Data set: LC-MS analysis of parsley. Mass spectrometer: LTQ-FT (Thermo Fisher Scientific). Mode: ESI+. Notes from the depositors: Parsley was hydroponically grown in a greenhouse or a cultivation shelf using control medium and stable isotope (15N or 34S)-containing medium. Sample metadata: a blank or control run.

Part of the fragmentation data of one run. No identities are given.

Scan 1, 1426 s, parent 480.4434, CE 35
461.8246  1000, 326.7451  439, 408.3027  431, 406.8583  340, 422.0262  310, 438.1559  258, 463.3307  258, 160.8518  164

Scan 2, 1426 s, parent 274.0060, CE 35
217.1640  1000, 149.0879  837, 189.1470  674, 228.9812  604, 228.0330  573, 256.0567  569, 215.0058  567, 150.1818  485, 229.9522  477, 255.2931  407, 227.2250  386, 118.9793  345, 121.0696  339, 213.0758  334, 177.1265  308, 191.1526  295, 123.0855  261, 257.0065  258, 202.0385  226, 211.0693  168, 190.2093  108, 246.1270  108

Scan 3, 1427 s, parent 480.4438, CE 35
438.8197  1000, 309.0862  885, 433.8227  483, 421.0679  316, 435.3864  279, 456.1434  264, 335.8777  248, 378.2751  215, 461.9642  215, 436.3936  199, 451.2365  148

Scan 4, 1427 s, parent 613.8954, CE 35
596.0213  1000, 548.1658  716, 598.4771  603, 358.3497  565, 597.1465  537, 572.7842  283

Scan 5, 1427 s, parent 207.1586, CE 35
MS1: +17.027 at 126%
151.0628  1000, 133.0461  502, 145.0473  308, 88.9816  197, 189.2120  94, 178.9442  42

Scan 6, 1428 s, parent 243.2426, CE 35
198.1713  1000, 225.0594  638, 200.9366  167, 202.0455  61, 186.9969  50, 142.0605  47, 207.1463  44

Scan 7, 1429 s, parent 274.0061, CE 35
256.1064  1000, 255.2354  671, 232.8699  477, 203.2216  339, 202.1613  279, 217.1953  173, 185.0637  172, 218.1512  169, 200.1641  160, 258.1209  158, 160.9605  146, 240.0212  129, 228.9304  106, 193.7994  102, 150.0855  94, 174.9289  90, 189.0488  73, 256.9263  65, 211.0931  60, 230.1122  60, 171.1401  43, 227.8625  43

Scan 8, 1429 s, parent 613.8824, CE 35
355.0732  1000, 283.1347  627, 595.9019  584

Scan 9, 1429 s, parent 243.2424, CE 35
198.2305  1000, 225.0459  544, 200.8775  203, 186.9526  81, 197.0313  64, 207.2131  63, 201.8230  63, 210.8826  62, 109.0933  54, 226.1146  50, 182.8372  44, 131.0521  43

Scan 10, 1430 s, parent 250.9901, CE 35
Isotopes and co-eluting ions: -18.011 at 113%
233.0311  1000, 174.2011  51, 209.9898  44, 234.9404  42

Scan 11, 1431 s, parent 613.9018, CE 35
355.3201  1000, 597.5691  709, 357.3593  519, 596.5451  518, 556.1954  356, 594.8116  297

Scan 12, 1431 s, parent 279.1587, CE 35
204.8073  1000, 148.9953  212, 237.9277  97, 261.1385  97, 166.9663  53

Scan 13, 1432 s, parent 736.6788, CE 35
634.7592  1000

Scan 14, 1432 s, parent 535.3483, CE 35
519.4105  1000, 281.1402  365, 267.1414  125, 518.6669  105

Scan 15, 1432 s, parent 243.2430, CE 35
198.2300  1000, 225.0781  690, 200.8605  265, 201.9395  163, 207.1420  107, 105.1340  73, 196.8782  55, 158.9544  49, 215.0193  45

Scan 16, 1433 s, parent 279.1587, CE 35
204.9872  1000, 149.0142  363, 237.7957  185, 261.0607  131, 167.0241  59, 223.1151  53, 250.8989  45

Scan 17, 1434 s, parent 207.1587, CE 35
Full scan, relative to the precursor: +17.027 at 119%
151.0317  1000, 133.0721  536, 144.9703  344, 88.9312  214, 189.1140  107

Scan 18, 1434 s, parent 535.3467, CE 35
519.3492  1000, 281.1236  430, 267.1055  115

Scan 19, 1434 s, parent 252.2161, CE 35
207.0164  1000, 233.9295  510, 210.9357  267, 228.7582  92, 236.0700  69, 210.1410  44

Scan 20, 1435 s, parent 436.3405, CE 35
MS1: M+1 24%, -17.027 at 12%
390.9873  1000, 390.3029  58, 148.9726  52

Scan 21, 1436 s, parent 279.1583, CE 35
204.7814  1000, 148.9827  280, 237.9211  256, 260.8407  115, 166.8979  89, 237.1922  41

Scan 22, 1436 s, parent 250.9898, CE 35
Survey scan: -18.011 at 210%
233.0347  1000, 234.9034  56, 235.8426  46

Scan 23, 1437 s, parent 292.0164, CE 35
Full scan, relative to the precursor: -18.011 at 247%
250.9706  1000, 274.7622  565, 247.1546  333, 263.8173  327, 147.1176  306, 178.9304  272, 247.8529  214, 246.1777  213, 216.1012  191, 228.2185  159, 181.1169  110, 95.0450  102, 113.0463  102, 195.9138  96, 228.9306  95, 203.2162  95, 207.9803  88, 193.1990  80, 236.0279  80, 138.0392  80, 276.2886  80, 257.0718  73

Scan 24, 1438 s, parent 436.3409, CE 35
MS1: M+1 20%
391.1032  1000, 390.2919  107

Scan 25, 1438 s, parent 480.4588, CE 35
438.9504  1000, 462.9319  936, 462.0461  794, 436.9286  431, 452.1576  424, 372.8201  308, 259.1903  304, 465.6519  231

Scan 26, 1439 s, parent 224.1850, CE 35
207.0689  1000, 182.8566  842, 208.1059  328, 206.2277  118, 178.0552  70, 200.8599  45, 165.0217  44

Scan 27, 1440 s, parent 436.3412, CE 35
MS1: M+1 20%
391.0931  1000, 390.4028  106

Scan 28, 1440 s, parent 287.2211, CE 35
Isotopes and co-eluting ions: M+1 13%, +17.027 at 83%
269.2184  1000, 225.0022  617, 270.8586  606, 271.9533  424, 198.9356  385, 245.2786  378, 222.9533  376, 125.0164  329, 174.8622  293, 231.1176  246, 242.1179  226, 241.0757  224, 227.1148  215, 189.1924  211, 187.1246  174, 163.1963  155, 245.9213  146, 272.9352  114, 202.0414  112, 135.1187  109, 111.0876  99, 128.9589  91

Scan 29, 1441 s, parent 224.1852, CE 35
207.0532  1000, 182.9425  750, 208.1036  279, 178.0450  54, 205.9121  54, 165.0535  50

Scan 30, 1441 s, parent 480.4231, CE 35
420.4915  1000, 435.3084  736, 421.9420  595, 464.5326  541, 423.8341  522, 462.7818  271, 461.9129  244, 439.7824  244

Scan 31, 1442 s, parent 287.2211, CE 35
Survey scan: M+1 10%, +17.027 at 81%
269.1128  1000, 270.9895  736, 224.8384  590, 174.9866  500, 162.9438  267, 272.0119  261, 241.2294  204, 222.9898  198, 186.9595  193, 273.0626  167, 125.0411  165, 245.3004  164, 216.9981  123, 199.1441  119, 231.1773  106, 213.1253  92, 230.0323  86, 172.9616  76, 161.1142  75, 244.1864  68, 198.1477  64, 245.9044  59

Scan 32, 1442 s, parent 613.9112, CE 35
572.6270  1000, 552.1063  637, 372.9059  535, 555.2099  384, 516.1318  367

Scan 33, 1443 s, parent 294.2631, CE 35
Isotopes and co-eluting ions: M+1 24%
249.0845  1000

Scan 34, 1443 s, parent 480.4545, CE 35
461.9710  1000, 435.0916  375, 443.4498  324, 300.7856  185, 440.1984  146, 462.8667  141, 315.1871  87

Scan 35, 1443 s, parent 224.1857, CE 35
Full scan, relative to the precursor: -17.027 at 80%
207.0487  1000, 182.9168  937, 208.0061  322, 206.0836  65, 165.0390  60, 204.0116  50, 177.9931  40

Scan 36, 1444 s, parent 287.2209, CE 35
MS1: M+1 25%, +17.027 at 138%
269.0186  1000, 245.7848  721, 224.9589  594, 270.8632  544, 174.8546  500, 223.0133  489, 270.1128  456, 199.0638  384, 271.8442  310, 160.9861  279, 177.1550  265, 187.0629  254, 251.1457  234, 241.0099  230, 230.9258  221, 125.1145  214, 229.1196  183, 239.0142  159, 273.0543  143, 183.2092  136, 266.9572  118, 246.7592  111

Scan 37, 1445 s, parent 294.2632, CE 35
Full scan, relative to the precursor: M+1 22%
248.9590  1000, 276.0332  46

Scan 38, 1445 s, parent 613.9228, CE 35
281.0577  1000, 597.4239  767

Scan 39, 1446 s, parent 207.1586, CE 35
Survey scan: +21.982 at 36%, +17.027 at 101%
150.9942  1000, 132.9716  532, 145.0097  357, 88.9573  221, 189.0603  127

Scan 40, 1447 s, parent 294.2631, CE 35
249.0257  1000, 275.9167  41

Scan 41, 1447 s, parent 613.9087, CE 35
268.6627  1000, 528.9761  740, 358.9357  265

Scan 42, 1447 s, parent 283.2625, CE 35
265.1610  1000, 247.2905  465, 135.1184  312, 94.9960  233, 266.9617  194, 109.0184  166, 149.1406  157, 96.9425  89, 121.0634  89, 191.2126  77, 223.1448  73, 151.1353  73, 241.1803  72, 213.1893  69, 123.0210  63, 81.0687  61, 110.8807  55, 165.0124  54, 199.1608  53, 236.9384  52, 177.0826  46, 163.1816  46

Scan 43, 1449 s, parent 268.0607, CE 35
250.1391  1000, 222.9971  688, 226.8706  505, 251.9501  310, 94.9636  158, 252.9966  133, 183.1680  128, 197.1117  125, 251.0928  117, 108.9846  113, 225.1672  105, 161.1653  88, 209.1335  88, 112.9555  81, 193.1400  72, 232.2747  67, 110.0826  63, 169.1663  52, 213.2337  49, 145.1387  45, 82.9806  44

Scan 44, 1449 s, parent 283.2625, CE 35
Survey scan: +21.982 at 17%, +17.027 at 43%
265.1534  1000, 247.2752  532, 267.1103  154, 109.0692  153, 149.0701  146, 95.0579  131, 241.1481  130, 135.1319  130, 163.0817  125, 121.1487  89, 122.9396  61, 165.1595  52, 213.1651  50, 198.9939  49, 185.1665  47, 97.0303  45, 169.0509  43, 107.0498  41, 236.9565  41, 242.1198  40

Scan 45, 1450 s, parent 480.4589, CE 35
462.1435  1000, 438.9473  959, 381.9943  490, 434.3457  420, 463.1109  278, 398.8060  260, 446.2983  260, 408.9352  224, 436.7504  212, 444.4347  189, 389.8651  154

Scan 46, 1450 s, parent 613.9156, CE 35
575.8504  1000, 268.9642  330, 585.4332  258, 573.3303  239, 515.8623  130, 577.9918  129, 358.2603  117

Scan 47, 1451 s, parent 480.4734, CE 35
452.7330  1000, 400.2790  963, 462.9227  948, 322.0172  931, 436.7486  917, 433.8386  914, 421.1495  795, 425.9910  784, 444.0574  756, 451.8554  647, 454.0099  292, 458.0886  292, 266.9859  290, 406.1065  257

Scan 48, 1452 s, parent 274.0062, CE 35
232.9701  1000, 163.2126  613, 189.2412  461, 190.1909  459, 214.9006  430, 121.1046  415, 228.9976  396, 257.0519  380, 146.9957  353, 218.1754  219, 123.1031  209, 159.1745  186, 123.8526  180, 185.1887  158, 130.9963  158, 203.1877  143, 118.9706  104, 262.7623  104, 228.2381  104, 196.9630  71

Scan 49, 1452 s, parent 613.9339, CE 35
358.0735  1000, 572.8311  964, 569.4377  887, 559.0624  399, 595.8930  274

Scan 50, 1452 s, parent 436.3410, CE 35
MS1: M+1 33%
392.1301  1000, 391.0511  228, 419.2052  61, 395.7088  51

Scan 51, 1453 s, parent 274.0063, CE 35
232.8454  1000, 177.1225  618, 149.1368  577, 189.2097  545, 259.1755  491, 123.8996  294, 200.9316  287, 163.1210  276, 111.1495  258, 256.8526  251, 194.0599  231, 210.9130  209, 135.1428  198, 145.1239  187, 201.8195  166, 256.1435  155, 83.0745  151, 246.1958  122, 230.9492  114, 260.0184  107, 232.1019  107, 241.7946  100

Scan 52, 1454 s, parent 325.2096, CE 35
269.1737  1000, 268.1628  451, 280.1320  48, 213.1386  47

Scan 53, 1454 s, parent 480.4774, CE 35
434.1155  1000, 373.2266  870, 420.4837  385, 405.9345  359, 445.1570  288, 383.0420  267, 365.9138  255, 440.9875  166

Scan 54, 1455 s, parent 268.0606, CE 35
250.0433  1000, 223.0856  463, 249.1770  388, 250.9999  201, 251.9700  180, 94.9892  168, 80.9599  132, 211.9767  115, 83.0502  111, 108.9038  108, 253.0472  92, 245.7288  87, 123.1537  82, 232.0688  80, 169.1824  69, 225.1899  63, 162.1883  54, 124.8562  53, 96.9267  50, 258.9643  48, 210.2541  46, 231.2240  45

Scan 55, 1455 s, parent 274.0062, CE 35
256.1063  1000, 254.9487  294, 228.1631  188, 164.1517  183, 257.0079  172, 215.1544  157, 228.9871  155, 190.9668  145, 178.2306  133, 177.1697  125, 230.0358  104, 150.1535  86, 121.0671  81, 199.1170  73, 246.1009  73, 134.8295  68, 231.0990  65, 242.7419  57, 144.8914  48, 239.1066  46, 224.9770  42

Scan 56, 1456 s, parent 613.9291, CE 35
269.0350  1000, 515.9970  702, 282.2523  631, 572.0743  453, 577.5087  326, 597.7082  292

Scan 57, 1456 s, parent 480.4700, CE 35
267.1893  1000, 438.9637  995, 407.9908  793, 463.1859  572, 452.9419  543, 462.1604  536, 464.6702  507, 439.8363  487, 418.8733  471, 435.8234  445, 388.0811  427, 368.4514  339

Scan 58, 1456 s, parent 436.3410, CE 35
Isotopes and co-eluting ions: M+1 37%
392.0352  1000, 391.1285  157, 418.8733  127

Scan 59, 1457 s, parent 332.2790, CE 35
313.9716  1000, 314.9519  288, 273.0516  266, 253.8140  160, 308.6771  136, 259.0549  77, 296.1616  63, 296.9469  53, 185.1164  52, 182.9819  43, 267.3257  43

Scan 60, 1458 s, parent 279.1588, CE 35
204.8146  1000, 148.9825  284, 237.9829  135, 261.0958  133, 167.0274  68, 233.0869  49

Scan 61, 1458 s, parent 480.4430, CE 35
462.2289  1000, 421.1006  462, 420.4543  419, 440.1202  377, 453.0568  358, 378.3696  340, 228.0023  141, 463.1517  117, 438.6898  104

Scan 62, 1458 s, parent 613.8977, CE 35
567.7400  1000, 597.1891  673, 356.3376  444, 595.6690  262, 596.5516  251

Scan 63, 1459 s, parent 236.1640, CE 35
166.0035  1000, 150.9823  75
